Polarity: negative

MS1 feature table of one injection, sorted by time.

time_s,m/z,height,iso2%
189,350.025,1.2e6,-
189,201.004,5.4e5,-
189,180.017,3.1e5,-
189,102.008,2.5e5,-
189,269.248,1.8e5,-
189,182.987,1.7e5,-
191,300.026,7.9e5,-
191,183.041,7.4e5,-
191,242.021,6.0e5,-
191,329.287,3.3e5,-
191,222.014,2.8e5,-
191,158.125,2.7e5,-
191,345.154,1.9e5,-
191,101.034,1.9e5,-
191,278.014,1.8e5,-
191,133.990,1.7e5,-
191,82.028,1.6e5,-
193,106.040,1.7e6,-
193,139.997,1.1e6,-
193,83.024,9.3e5,-
193,149.986,4.4e5,-
193,208.015,3.7e5,-
193,103.013,2.3e5,-
193,207.086,1.9e5,-
195,124.993,4.9e5,-
195,272.032,3.6e5,-
195,253.019,3.4e5,-
195,279.026,2.5e5,-
195,194.019,1.9e5,-
196,127.002,1.8e6,-
196,266.088,1.1e6,-
196,261.054,3.0e5,-
196,185.153,2.5e5,-
196,200.020,2.4e5,-
196,100.039,2.2e5,-
196,90.008,1.9e5,-
196,333.027,1.7e5,-
196,213.184,1.5e5,-
198,870.582,6.3e5,-
198,107.035,5.0e5,-
198,146.016,5.0e5,-
198,188.091,4.8e5,-
198,132.019,4.3e5,-
198,220.010,3.1e5,-
198,141.090,2.8e5,-
198,322.030,2.7e5,-
198,224.066,2.1e5,-
198,177.039,2.1e5,-
198,119.000,1.9e5,-
198,182.520,1.9e5,-
198,83.012,1.7e5,-
200,131.033,1.1e6,-
200,209.022,8.9e5,-
200,174.076,5.0e5,-
200,394.042,4.2e5,-
200,147.001,1.8e5,-
202,136.990,1.3e6,-
202,189.039,1.3e6,-
202,107.049,3.2e5,-
202,281.138,2.2e5,-
202,139.050,2.0e5,-
202,297.133,1.8e5,-
202,289.092,1.7e5,-
204,222.076,4.9e5,-
204,198.004,4.1e5,-
204,138.001,3.9e5,-
204,191.091,3.5e5,-
204,208.035,2.9e5,-
204,343.138,1.7e5,-
206,121.003,1.2e6,-
206,150.000,6.9e5,-
206,126.969,5.1e5,-
206,246.026,4.9e5,-
206,305.032,2.9e5,-
206,210.032,2.8e5,-
206,125.004,2.5e5,-
206,252.027,2.4e5,-
206,249.062,1.9e5,-
206,330.027,1.4e5,-
208,103.002,1.1e6,-
208,160.013,6.8e5,-
208,135.049,4.6e5,-
208,143.045,1.8e5,-
208,359.133,1.4e5,-
209,75.007,1.2e6,-
209,166.014,4.8e5,-
209,308.079,4.7e5,-
209,325.106,2.8e5,-
209,199.995,2.7e5,-
209,269.247,2.0e5,-
209,283.154,1.9e5,-
209,287.149,1.9e5,-
209,227.164,1.7e5,-
209,198.076,1.6e5,-
211,259.154,1.3e6,-
211,163.017,1.0e6,-
211,155.045,7.7e5,-
211,212.001,4.4e5,-
211,234.004,4.2e5,-
211,215.102,4.2e5,-
